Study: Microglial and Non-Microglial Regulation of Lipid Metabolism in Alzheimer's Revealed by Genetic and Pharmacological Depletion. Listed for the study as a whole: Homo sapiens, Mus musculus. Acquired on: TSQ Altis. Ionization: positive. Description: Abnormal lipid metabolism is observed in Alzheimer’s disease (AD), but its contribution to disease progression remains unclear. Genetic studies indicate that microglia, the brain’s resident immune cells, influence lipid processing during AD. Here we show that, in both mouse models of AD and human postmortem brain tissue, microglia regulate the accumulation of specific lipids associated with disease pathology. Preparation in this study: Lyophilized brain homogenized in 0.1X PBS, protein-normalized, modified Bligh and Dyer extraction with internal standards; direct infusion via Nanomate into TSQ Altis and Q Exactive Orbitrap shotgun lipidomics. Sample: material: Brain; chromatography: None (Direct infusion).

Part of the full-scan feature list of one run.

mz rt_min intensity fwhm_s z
942.5 5.12 4.8e5 49 -
976.4 5.12 4.7e5 252 -
650.9 5.14 4.8e5 252 -
865.2 5.14 4.8e5 256 -
894.1 5.14 4.3e5 4 -
761.0 5.15 5.9e5 9 -
861.5 5.15 5.4e5 11 -
904.5 5.15 5.2e5 33 -
655.8 5.15 4.9e5 4 -
913.7 5.15 4.6e5 11 -
986.6 5.15 4.5e5 298 -
932.6 5.15 4.4e5 263 -
756.4 5.16 7.0e5 271 -
750.7 5.16 5.6e5 7 -
616.9 5.16 5.1e5 12 -
620.8 5.16 4.7e5 273 -
759.1 5.16 4.7e5 12 -
899.4 5.16 4.6e5 261 -
733.0 5.16 4.5e5 8 -
712.0 5.16 4.4e5 267 -
914.7 5.16 4.3e5 255 -
745.4 5.18 5.8e5 358 -
903.0 5.18 5.1e5 11 -
945.8 5.18 5.0e5 262 -
968.4 5.18 5.0e5 261 1
827.8 5.18 4.3e5 256 -
637.3 5.19 7.5e5 22 -
652.9 5.19 4.9e5 18 -
860.4 5.20 5.5e5 256 -
617.3 5.20 5.3e5 22 -
852.2 5.20 5.2e5 6 -
866.4 5.20 5.2e5 15 -
893.8 5.20 4.4e5 17 -
754.5 5.22 8.4e5 8 -
858.5 5.22 6.3e5 266 -
862.2 5.22 5.3e5 5 -
869.3 5.22 5.2e5 28 -
910.5 5.22 5.1e5 279 -
854.3 5.22 4.6e5 12 -
988.8 5.22 4.4e5 39 -
703.9 5.22 4.3e5 11 -
651.4 5.23 6.0e5 260 -
753.7 5.23 5.5e5 6 -
826.4 5.23 5.2e5 279 -
890.4 5.23 5.1e5 24 -
699.2 5.23 4.7e5 259 -
634.4 5.23 4.6e5 294 -
661.2 5.23 4.6e5 18 -
936.0 5.23 4.6e5 18 1
730.9 5.23 4.5e5 10 -
785.9 5.24 4.7e5 5 -
883.6 5.24 4.5e5 18 -
666.1 5.26 5.2e5 6 -
947.2 5.26 4.7e5 289 -
972.7 5.26 4.6e5 264 1
940.0 5.26 4.6e5 262 -
881.7 5.26 4.6e5 9 -
969.9 5.26 4.4e5 9 -
613.0 5.27 6.5e5 17 -
637.0 5.27 5.3e5 6 -
905.3 5.27 4.7e5 10 -
955.5 5.27 4.6e5 12 -
891.4 5.28 5.2e5 309 -
643.6 5.28 4.9e5 269 -
926.3 5.28 4.5e5 17 -
902.2 5.28 4.4e5 22 -
845.2 5.28 4.4e5 12 -
610.6 5.28 4.3e5 7 -
603.6 5.30 5.9e5 16 -
654.5 5.30 5.2e5 272 -
691.2 5.30 5.2e5 22 -
659.4 5.30 4.9e5 24 -
880.2 5.30 4.8e5 11 -
907.9 5.30 4.6e5 8 -
940.8 5.30 4.6e5 7 -
899.7 5.30 4.4e5 10 -
675.5 5.31 5.6e5 29 -
683.6 5.31 4.6e5 18 -
866.8 5.31 4.6e5 15 -
887.9 5.31 4.5e5 19 -
751.2 5.31 4.5e5 14 -
698.8 5.31 4.4e5 9 -
607.1 5.32 5.2e5 292 -
905.5 5.32 4.8e5 301 -
825.7 5.32 4.8e5 22 -
894.9 5.32 4.4e5 23 -
861.7 5.32 4.4e5 4 -
630.7 5.34 8.1e5 3 -
609.0 5.34 5.9e5 284 -
639.1 5.34 5.5e5 289 -
607.5 5.34 5.1e5 26 -
602.8 5.34 4.6e5 9 -
964.5 5.34 4.3e5 288 -
633.4 5.35 5.4e5 16 -
651.0 5.35 5.4e5 9 -
609.6 5.35 5.3e5 274 -
639.5 5.35 4.9e5 15 -
999.3 5.35 4.7e5 7 -
896.8 5.35 4.7e5 9 -
936.7 5.35 4.6e5 31 -
